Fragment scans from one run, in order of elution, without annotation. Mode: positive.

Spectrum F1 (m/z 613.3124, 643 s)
97.0648 = 339
123.0404 = 1000
123.0791 = 567
137.0551 = 502
181.0822 = 527
195.0971 = 369
209.0767 = 374
237.1079 = 468
255.1183 = 331
295.1501 = 350
311.1438 = 430
313.1580 = 466
329.1556 = 893
341.1567 = 364

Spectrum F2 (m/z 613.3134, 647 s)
123.0405 = 956
123.0796 = 485
124.0856 = 440
137.0562 = 500
181.0828 = 746
193.0818 = 475
209.0762 = 451
237.1096 = 569
255.1184 = 579
295.1507 = 435
313.1612 = 460
323.1438 = 384
329.1556 = 1000
341.1556 = 401

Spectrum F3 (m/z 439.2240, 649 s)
97.0643 = 254
109.0646 = 215
109.0999 = 206
123.0408 = 392
123.0800 = 558
124.0857 = 1000
137.0940 = 231
139.0731 = 281
181.0813 = 217
209.0769 = 222
223.0934 = 225
237.1083 = 260
437.2219 = 277
439.2271 = 395

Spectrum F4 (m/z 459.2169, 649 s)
97.0639 = 328
109.0633 = 237
109.1011 = 229
123.0409 = 729
123.0794 = 1000
124.0847 = 530
137.0563 = 387
139.0717 = 284
139.1127 = 217
179.1060 = 258
181.0809 = 295
197.0768 = 274
255.1184 = 572
269.1339 = 213

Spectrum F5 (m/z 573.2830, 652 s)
97.0652 = 225
109.1010 = 293
123.0411 = 482
123.0797 = 485
124.0871 = 328
137.0568 = 221
181.0815 = 290
195.0985 = 220
197.0787 = 249
209.0767 = 183
237.1072 = 200
255.1187 = 352
329.1554 = 498
571.5021 = 1000

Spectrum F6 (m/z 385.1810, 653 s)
97.0641 = 260
121.0623 = 284
121.1000 = 337
123.0408 = 710
123.0790 = 411
124.0852 = 326
137.0567 = 323
137.0948 = 353
153.0909 = 284
181.0845 = 354
183.0602 = 608
195.0961 = 292
197.0752 = 254
255.1180 = 1000

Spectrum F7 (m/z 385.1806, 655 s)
121.1005 = 287
123.0406 = 631
123.0804 = 470
124.0846 = 294
137.0948 = 380
138.0642 = 194
169.0838 = 223
181.0825 = 424
183.0618 = 588
195.0985 = 225
197.0788 = 304
209.0779 = 200
237.1055 = 243
255.1190 = 1000

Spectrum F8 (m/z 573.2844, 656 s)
123.0411 = 561
123.0794 = 451
124.0851 = 284
137.0562 = 362
137.0954 = 275
165.0511 = 196
179.1065 = 211
181.0816 = 416
195.0984 = 378
197.0756 = 228
237.1097 = 207
255.1189 = 315
329.1541 = 413
571.5023 = 1000

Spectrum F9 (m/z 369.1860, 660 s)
97.0643 = 276
109.0635 = 248
109.1003 = 193
121.1002 = 236
123.0416 = 236
123.0793 = 1000
124.0856 = 308
139.0753 = 190
179.1023 = 185
181.0832 = 321
183.0600 = 254
209.0773 = 350
237.1081 = 289
255.1193 = 184

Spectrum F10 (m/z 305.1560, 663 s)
97.0640 = 76
109.0634 = 70
111.0801 = 46
113.0591 = 40
115.0757 = 75
121.1001 = 40
123.0789 = 174
137.0955 = 79
156.0955 = 40
169.0831 = 78
247.0939 = 45
249.1058 = 38
303.1395 = 188
305.1544 = 1000

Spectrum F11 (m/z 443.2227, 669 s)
97.0646 = 401
123.0411 = 573
123.0791 = 1000
124.0861 = 792
137.0565 = 275
137.0945 = 316
179.1039 = 271
181.0829 = 438
183.0609 = 285
195.0993 = 352
197.0761 = 298
223.0930 = 363
237.1090 = 536
255.1172 = 583

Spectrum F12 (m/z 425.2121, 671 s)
97.0647 = 173
109.1017 = 285
123.0411 = 195
123.0795 = 430
123.1156 = 200
124.0858 = 1000
137.0958 = 218
179.1046 = 175
181.0835 = 216
237.1090 = 280
295.1489 = 170
423.1978 = 145
423.2309 = 143
425.2116 = 143

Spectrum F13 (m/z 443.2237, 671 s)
97.0644 = 357
99.0437 = 246
109.1011 = 234
111.0806 = 292
113.0585 = 279
115.0733 = 273
123.0407 = 680
123.0797 = 1000
124.0858 = 750
137.0944 = 432
139.0747 = 371
209.0785 = 235
237.1099 = 334
255.1182 = 523

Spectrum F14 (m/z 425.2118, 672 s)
97.0644 = 237
109.1003 = 212
123.0407 = 302
123.0798 = 638
124.0858 = 1000
137.0954 = 203
139.0746 = 232
179.0665 = 219
179.1044 = 215
181.0827 = 197
223.0944 = 193
237.1091 = 330
295.1502 = 237
425.2093 = 188

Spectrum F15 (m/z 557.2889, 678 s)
99.0429 = 294
111.0795 = 287
123.0405 = 478
123.0794 = 567
124.0859 = 1000
137.0571 = 365
179.1040 = 367
181.0820 = 384
195.1000 = 342
197.0775 = 352
209.0779 = 303
237.1087 = 304
251.1241 = 274
255.1178 = 380

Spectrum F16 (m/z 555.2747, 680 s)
97.0646 = 298
123.0413 = 413
123.0802 = 696
124.0858 = 1000
137.0582 = 345
181.0822 = 512
195.0985 = 383
197.0743 = 350
209.0767 = 346
223.0934 = 332
237.1093 = 470
251.1224 = 362
295.1486 = 291
552.6312 = 647

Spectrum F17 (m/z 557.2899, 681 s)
123.0406 = 409
123.0800 = 728
124.0861 = 1000
179.1053 = 370
181.0823 = 438
193.0827 = 298
195.0971 = 414
197.0773 = 305
209.0772 = 380
223.0927 = 350
237.1077 = 496
295.1520 = 296
311.1458 = 368
557.2867 = 380

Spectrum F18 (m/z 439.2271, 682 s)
97.0637 = 171
109.0629 = 143
109.1012 = 182
121.0999 = 180
123.0411 = 341
123.0801 = 438
123.1153 = 140
124.0867 = 1000
137.0956 = 173
163.0715 = 158
193.0833 = 161
209.0763 = 155
235.1304 = 157
439.2243 = 146

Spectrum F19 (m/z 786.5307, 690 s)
123.0411 = 92
123.0800 = 70
124.0862 = 1000
125.0886 = 79
209.0778 = 55
255.1182 = 66
495.2619 = 276
496.2647 = 104
551.3242 = 409
552.3271 = 161
607.3875 = 401
608.3927 = 167
663.4517 = 364
664.4498 = 187

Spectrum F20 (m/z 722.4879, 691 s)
439.2025 = 191
495.2635 = 857
496.2660 = 316
497.2710 = 71
551.3256 = 1000
552.3282 = 398
553.3317 = 76
607.3879 = 907
608.3913 = 340
663.4491 = 594
664.4528 = 293
665.4567 = 64
685.4333 = 280
686.4389 = 78

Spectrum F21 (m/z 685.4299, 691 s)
97.0637 = 39
115.0754 = 39
123.0408 = 60
123.0802 = 55
139.0747 = 48
181.0813 = 55
183.0612 = 44
195.0978 = 46
237.1068 = 65
255.1183 = 41
329.1559 = 74
381.1862 = 42
387.1945 = 43
685.4308 = 1000

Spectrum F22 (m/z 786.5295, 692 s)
124.0863 = 1000
137.0557 = 78
195.0981 = 79
197.0756 = 95
439.2007 = 78
495.2632 = 375
496.2693 = 135
551.3245 = 526
552.3303 = 186
607.3868 = 468
608.3923 = 253
609.3907 = 74
663.4485 = 398
664.4508 = 180

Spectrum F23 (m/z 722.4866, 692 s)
439.2014 = 143
495.2638 = 831
496.2669 = 286
551.3253 = 1000
552.3289 = 408
553.3279 = 65
607.3879 = 812
608.3900 = 343
609.3969 = 79
663.4487 = 609
664.4525 = 324
665.4537 = 75
685.4328 = 259
686.4324 = 85

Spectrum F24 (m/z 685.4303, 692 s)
97.0647 = 56
123.0412 = 74
123.0789 = 72
137.0573 = 62
181.0823 = 51
195.0997 = 65
197.0768 = 97
209.0781 = 79
237.1084 = 64
255.1162 = 94
329.1560 = 125
341.1555 = 65
381.1847 = 74
685.4318 = 1000

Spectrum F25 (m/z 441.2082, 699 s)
109.1000 = 248
121.1009 = 214
123.0412 = 446
123.0792 = 704
124.0864 = 1000
137.0957 = 229
139.0747 = 246
181.0821 = 401
193.0805 = 341
195.0993 = 195
209.0787 = 333
223.0917 = 203
237.1107 = 258
255.1206 = 330

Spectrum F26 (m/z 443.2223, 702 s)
97.0647 = 308
111.0790 = 177
123.0409 = 481
123.0807 = 645
124.0863 = 1000
165.0521 = 227
169.0839 = 186
177.0888 = 239
179.1029 = 202
181.0842 = 345
183.0624 = 196
195.0995 = 217
209.0762 = 218
255.1187 = 290

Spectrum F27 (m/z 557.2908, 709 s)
97.0646 = 1000
123.0403 = 712
123.0801 = 665
124.0849 = 954
137.0565 = 912
181.0813 = 922
195.0971 = 775
197.0758 = 861
223.0930 = 724
251.1231 = 673
255.1181 = 988
313.1565 = 748
555.2764 = 765
557.2891 = 680

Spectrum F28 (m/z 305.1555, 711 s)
109.0636 = 50
109.0984 = 40
115.0764 = 38
121.1012 = 39
123.0802 = 38
131.0862 = 45
147.0769 = 39
149.0950 = 51
169.0838 = 76
191.0669 = 46
199.1481 = 44
247.0895 = 115
303.1412 = 250
305.1552 = 1000

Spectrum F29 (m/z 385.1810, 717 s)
121.0638 = 166
123.0411 = 430
123.0811 = 285
124.0860 = 247
137.0561 = 159
165.0497 = 163
179.0667 = 233
179.1051 = 177
181.0824 = 308
183.0618 = 660
197.0775 = 368
209.0774 = 205
237.1074 = 185
255.1191 = 1000

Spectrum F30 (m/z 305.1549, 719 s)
109.0648 = 59
123.0418 = 26
123.0817 = 66
141.0532 = 31
163.1097 = 37
247.0910 = 63
303.1428 = 191
305.1561 = 1000

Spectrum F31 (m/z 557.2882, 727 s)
123.0410 = 1000
137.0584 = 345
179.0668 = 352
181.0821 = 514
183.0636 = 274
195.0992 = 598
197.0786 = 476
209.0763 = 688
223.0919 = 268
237.1067 = 536
255.1170 = 357
295.1519 = 324
311.1467 = 405
313.1603 = 339

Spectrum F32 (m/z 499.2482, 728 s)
123.0406 = 1000
137.0570 = 542
181.0831 = 857
183.0616 = 407
193.0817 = 339
195.0970 = 374
197.0796 = 547
209.0777 = 679
223.0954 = 409
237.1081 = 751
255.1183 = 712
295.1480 = 378
497.2350 = 329
499.2470 = 347

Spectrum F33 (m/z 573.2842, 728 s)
123.0405 = 946
137.0567 = 671
181.0815 = 850
183.0621 = 334
195.0992 = 330
197.0773 = 664
209.0761 = 373
237.1070 = 616
253.1414 = 317
255.1188 = 779
267.1166 = 365
311.1431 = 477
313.1576 = 290
329.1561 = 1000

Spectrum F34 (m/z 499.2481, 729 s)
123.0407 = 1000
137.0562 = 498
177.0882 = 350
181.0813 = 605
183.0611 = 461
193.0804 = 365
195.0982 = 352
197.0764 = 349
223.0924 = 486
235.1301 = 352
237.1077 = 613
255.1182 = 647
295.1506 = 371
497.2708 = 420

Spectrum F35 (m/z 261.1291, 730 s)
259.1137 = 234
261.1290 = 1000

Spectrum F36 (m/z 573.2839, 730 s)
123.0409 = 799
137.0564 = 486
181.0827 = 484
183.0622 = 284
195.0997 = 313
197.0764 = 533
209.0781 = 352
211.0917 = 265
237.1076 = 333
253.1030 = 306
255.1181 = 561
311.1441 = 331
313.1620 = 315
329.1582 = 1000

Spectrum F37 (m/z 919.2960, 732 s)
123.0408 = 101
195.0978 = 57
197.0778 = 60
209.0780 = 93
237.1085 = 50
255.1180 = 52
443.2273 = 66
471.2179 = 67
517.2592 = 58
915.3585 = 116
915.5943 = 50
915.8568 = 54
917.6132 = 51
919.2996 = 1000

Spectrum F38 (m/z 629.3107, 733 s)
123.0412 = 543
137.0565 = 349
179.0668 = 243
181.0829 = 417
195.0996 = 288
197.0783 = 397
209.0778 = 300
237.1067 = 325
253.1032 = 289
255.1185 = 428
267.1205 = 271
323.1434 = 242
329.1550 = 1000
627.3129 = 269

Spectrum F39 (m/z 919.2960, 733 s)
123.0409 = 83
137.0564 = 99
181.0834 = 69
197.0773 = 85
209.0790 = 77
211.0928 = 42
255.1205 = 40
271.1142 = 42
515.2783 = 41
915.1030 = 46
915.3515 = 80
915.6047 = 57
917.6124 = 85
919.2953 = 1000

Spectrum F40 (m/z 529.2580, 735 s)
123.0407 = 1000
137.0556 = 437
181.0824 = 530
193.0810 = 310
195.0978 = 341
197.0787 = 652
209.0775 = 777
211.0937 = 413
223.0930 = 435
237.1082 = 455
255.1191 = 423
267.1201 = 472
271.1135 = 485
283.1130 = 405

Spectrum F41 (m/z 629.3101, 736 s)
123.0409 = 403
137.0562 = 345
181.0836 = 426
183.0623 = 231
195.0988 = 376
197.0765 = 457
209.0763 = 307
237.1098 = 231
255.1177 = 311
313.1613 = 315
323.1435 = 280
325.1605 = 318
329.1563 = 1000
341.1548 = 404

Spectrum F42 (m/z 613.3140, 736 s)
123.0410 = 578
137.0566 = 341
181.0826 = 427
195.0976 = 353
197.0782 = 421
209.0774 = 494
223.0933 = 362
237.1065 = 353
255.1199 = 364
295.1508 = 436
311.1442 = 360
313.1601 = 402
329.1559 = 1000
341.1568 = 344

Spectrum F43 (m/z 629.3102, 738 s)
123.0407 = 469
137.0572 = 319
181.0819 = 356
183.0624 = 283
195.0978 = 389
197.0782 = 523
209.0770 = 344
237.1091 = 392
255.1192 = 456
295.1496 = 286
311.1447 = 324
323.1441 = 317
329.1556 = 1000
341.1557 = 299

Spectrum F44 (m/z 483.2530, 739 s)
123.0414 = 1000
137.0573 = 371
177.0887 = 340
179.1030 = 377
181.0811 = 528
193.0822 = 385
195.0984 = 387
209.0781 = 453
221.1123 = 341
223.0919 = 426
235.1293 = 382
237.1065 = 651
255.1190 = 364
295.1489 = 419

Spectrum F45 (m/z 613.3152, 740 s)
123.0407 = 1000
137.0553 = 490
181.0820 = 659
195.0981 = 602
197.0780 = 594
209.0779 = 404
223.0935 = 394
237.1096 = 590
255.1173 = 562
295.1476 = 714
311.1445 = 439
313.1610 = 610
329.1574 = 718
337.1604 = 387

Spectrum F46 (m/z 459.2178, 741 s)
123.0413 = 1000
137.0573 = 436
138.0632 = 234
179.0662 = 260
181.0826 = 454
183.0609 = 462
195.0979 = 444
197.0772 = 595
209.0740 = 246
223.0935 = 235
255.1190 = 807
269.1340 = 402
457.3450 = 298
459.2160 = 322

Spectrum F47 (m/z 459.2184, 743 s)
123.0413 = 1000
137.0565 = 347
179.1039 = 208
181.0822 = 458
183.0609 = 259
195.0993 = 265
197.0788 = 448
209.0780 = 281
223.0926 = 280
237.1081 = 226
251.1247 = 219
255.1193 = 817
269.1324 = 374
329.1598 = 273

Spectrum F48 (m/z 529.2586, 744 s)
123.0410 = 816
137.0570 = 379
181.0832 = 418
195.0978 = 276
197.0795 = 465
209.0784 = 1000
211.0923 = 375
223.0923 = 292
237.1093 = 359
253.1018 = 333
255.1181 = 474
267.1180 = 471
283.1133 = 298
295.1494 = 290

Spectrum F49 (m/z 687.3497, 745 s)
123.0403 = 562
137.0563 = 406
181.0822 = 475
195.0982 = 338
197.0783 = 360
209.0768 = 447
237.1086 = 363
251.1244 = 311
255.1204 = 576
329.1549 = 1000
341.1536 = 422
369.1876 = 391
385.1793 = 509
685.4322 = 475

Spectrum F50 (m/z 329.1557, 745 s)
121.0607 = 139
123.0412 = 476
125.0195 = 160
137.0579 = 154
165.0525 = 142
181.0833 = 306
183.0613 = 782
197.0795 = 431
223.0928 = 135
225.0703 = 123
255.1187 = 1000
256.1223 = 176
327.1777 = 216
329.1559 = 392

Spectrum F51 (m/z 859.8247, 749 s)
123.0415 = 107
137.0571 = 120
181.0843 = 101
197.0775 = 108
211.0931 = 89
237.1089 = 90
267.1198 = 89
425.2098 = 80
856.0632 = 114
856.3229 = 146
856.5656 = 197
856.7583 = 156
856.9591 = 141
859.8243 = 1000

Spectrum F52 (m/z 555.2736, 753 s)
123.0411 = 1000
137.0558 = 527
181.0828 = 652
193.0815 = 438
195.0980 = 446
209.0774 = 692
237.1103 = 580
251.1264 = 503
253.1020 = 336
267.1170 = 361
295.1512 = 516
311.1472 = 470
552.6336 = 668
553.2885 = 336

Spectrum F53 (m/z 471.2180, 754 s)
123.0414 = 1000
165.0523 = 273
181.0840 = 423
183.0613 = 249
193.0828 = 349
195.0984 = 300
197.0776 = 316
207.0976 = 287
209.0776 = 729
223.0941 = 526
237.1089 = 299
255.1189 = 287
267.1199 = 400
281.1342 = 342

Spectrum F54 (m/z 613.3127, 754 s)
123.0410 = 643
137.0564 = 614
181.0823 = 631
195.1004 = 471
197.0770 = 437
209.0787 = 571
223.0933 = 532
237.1084 = 565
255.1196 = 480
295.1501 = 520
311.1471 = 545
313.1620 = 552
329.1553 = 1000
611.3010 = 414

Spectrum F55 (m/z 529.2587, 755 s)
123.0414 = 1000
137.0574 = 445
181.0835 = 542
193.0817 = 385
197.0792 = 544
209.0781 = 858
211.0929 = 307
223.0941 = 413
237.1094 = 280
255.1208 = 406
267.1192 = 538
283.1160 = 357
329.1561 = 317
527.2754 = 291

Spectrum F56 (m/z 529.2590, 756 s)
123.0413 = 1000
137.0558 = 344
181.0830 = 638
193.0824 = 315
195.0982 = 295
197.0789 = 505
209.0780 = 694
211.0939 = 327
223.0935 = 448
237.1099 = 279
255.1178 = 569
267.1192 = 354
325.1640 = 279
529.2612 = 284

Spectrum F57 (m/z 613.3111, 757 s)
123.0409 = 728
137.0562 = 426
181.0834 = 567
193.0836 = 328
195.1004 = 509
197.0773 = 392
209.0767 = 521
237.1089 = 528
255.1193 = 457
295.1512 = 458
311.1447 = 500
313.1587 = 403
329.1580 = 1000
341.1542 = 369

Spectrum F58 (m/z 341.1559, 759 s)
123.0403 = 148
163.0711 = 119
179.1053 = 105
181.0855 = 127
183.0616 = 386
197.0764 = 123
209.0769 = 1000
211.0929 = 101
223.0933 = 103
255.1196 = 125
281.0970 = 109
339.1438 = 123
339.1709 = 165
341.1554 = 233

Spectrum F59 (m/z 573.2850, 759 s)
123.0413 = 956
137.0563 = 654
179.0665 = 415
181.0833 = 884
195.0970 = 401
197.0781 = 621
209.0795 = 544
211.0942 = 396
223.0930 = 387
237.1089 = 585
255.1193 = 681
267.1223 = 406
313.1597 = 386
329.1546 = 1000

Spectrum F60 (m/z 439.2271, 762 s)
123.0417 = 1000
177.0876 = 315
179.0676 = 332
193.0829 = 601
209.0790 = 726
223.0935 = 342
235.1283 = 505
237.1070 = 606
253.1027 = 304
267.1193 = 500
293.1367 = 327
295.1497 = 315
437.2101 = 489
439.2311 = 349

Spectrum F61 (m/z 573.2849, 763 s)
123.0416 = 977
137.0571 = 636
181.0833 = 898
183.0621 = 371
195.0982 = 525
197.0786 = 577
209.0791 = 359
223.0946 = 363
237.1080 = 485
255.1191 = 699
295.1515 = 436
311.1458 = 421
329.1559 = 1000
573.2849 = 389

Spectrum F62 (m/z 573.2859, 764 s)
123.0412 = 998
137.0574 = 737
181.0824 = 1000
193.0827 = 464
195.0987 = 462
197.0787 = 577
209.0771 = 478
237.1110 = 709
251.1256 = 402
255.1194 = 758
267.1204 = 420
311.1458 = 407
313.1625 = 398
329.1559 = 885

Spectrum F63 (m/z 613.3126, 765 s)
123.0418 = 1000
181.0836 = 657
193.0829 = 370
195.0986 = 377
197.0797 = 377
209.0774 = 600
223.0951 = 363
237.1089 = 583
255.1190 = 426
267.1188 = 336
295.1513 = 473
313.1603 = 525
329.1569 = 901
341.1567 = 501

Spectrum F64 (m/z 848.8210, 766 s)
123.0403 = 126
137.0573 = 125
181.0820 = 110
197.0779 = 157
209.0782 = 124
211.0932 = 85
237.1090 = 103
255.1195 = 121
385.1837 = 82
387.2024 = 90
443.2231 = 89
459.2158 = 81
845.8115 = 81
848.8186 = 1000

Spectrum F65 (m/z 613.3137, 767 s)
123.0415 = 1000
137.0567 = 676
181.0837 = 581
195.0997 = 665
197.0775 = 575
209.0784 = 463
221.1149 = 401
223.0928 = 439
237.1089 = 646
255.1187 = 467
295.1505 = 663
311.1484 = 575
329.1568 = 877
341.1551 = 494

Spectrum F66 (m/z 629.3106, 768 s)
123.0411 = 761
137.0564 = 416
181.0827 = 482
195.0989 = 454
197.0775 = 386
209.0774 = 390
211.0922 = 335
237.1091 = 448
255.1191 = 542
295.1481 = 271
311.1471 = 318
323.1463 = 457
329.1556 = 1000
341.1539 = 436

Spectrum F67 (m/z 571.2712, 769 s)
123.0410 = 1000
137.0569 = 586
181.0831 = 639
195.0994 = 788
197.0776 = 676
209.0785 = 614
223.0957 = 449
237.1095 = 717
253.1041 = 395
255.1197 = 554
267.1208 = 469
311.1455 = 455
313.1633 = 430
329.1570 = 950

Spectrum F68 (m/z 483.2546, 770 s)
123.0410 = 1000
137.0582 = 273
177.0882 = 380
181.0829 = 545
195.0990 = 297
209.0783 = 537
223.0935 = 415
235.1311 = 283
237.1086 = 535
251.1244 = 283
255.1186 = 306
351.1780 = 343
481.2573 = 289
483.2539 = 296

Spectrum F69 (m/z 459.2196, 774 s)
123.0414 = 679
137.0567 = 533
181.0835 = 489
183.0626 = 439
193.0838 = 288
195.1000 = 367
197.0795 = 402
209.0786 = 388
237.1106 = 291
255.1186 = 1000
269.1356 = 435
329.1599 = 358
457.2365 = 272
457.3208 = 239

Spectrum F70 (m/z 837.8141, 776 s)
123.0411 = 195
137.0571 = 133
181.0844 = 111
193.0832 = 90
197.0775 = 114
209.0770 = 105
211.0938 = 118
255.1172 = 161
267.1198 = 89
385.1831 = 92
403.1942 = 92
834.5593 = 96
835.4105 = 86
837.8149 = 1000

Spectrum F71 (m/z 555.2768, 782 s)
123.0420 = 1000
181.0830 = 593
193.0821 = 323
195.0990 = 353
197.0787 = 458
209.0791 = 487
223.0942 = 282
235.1304 = 302
237.1084 = 507
251.1257 = 373
255.1194 = 427
295.1525 = 477
552.6364 = 626
553.2883 = 272

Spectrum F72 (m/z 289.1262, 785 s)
95.0854 = 50
97.0654 = 44
99.0452 = 81
109.0663 = 38
123.0783 = 64
139.0749 = 47
139.1115 = 52
149.0951 = 55
169.0868 = 50
233.0792 = 90
235.0913 = 40
243.1214 = 66
287.1094 = 47
289.1250 = 1000

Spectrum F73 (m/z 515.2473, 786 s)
123.0415 = 1000
137.0570 = 283
179.0672 = 313
181.0841 = 774
193.0834 = 297
195.0992 = 427
197.0785 = 420
209.0782 = 563
211.0925 = 303
237.1094 = 403
255.1215 = 616
267.1202 = 346
311.1465 = 293
513.2662 = 374

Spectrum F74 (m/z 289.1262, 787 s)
97.0660 = 118
106.0646 = 64
109.0629 = 61
121.0983 = 99
123.0798 = 73
124.0754 = 53
135.1102 = 48
137.0970 = 69
149.0989 = 54
155.0707 = 57
161.0925 = 47
189.0879 = 56
233.1145 = 62
289.1263 = 1000

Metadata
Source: Homo sapiens
Instrument: maXis
Study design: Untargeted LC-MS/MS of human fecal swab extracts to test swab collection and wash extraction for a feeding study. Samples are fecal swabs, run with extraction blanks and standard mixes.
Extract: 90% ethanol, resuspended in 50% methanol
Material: feces (swab extract)
Method: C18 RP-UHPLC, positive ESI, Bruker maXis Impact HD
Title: feeding study
Repository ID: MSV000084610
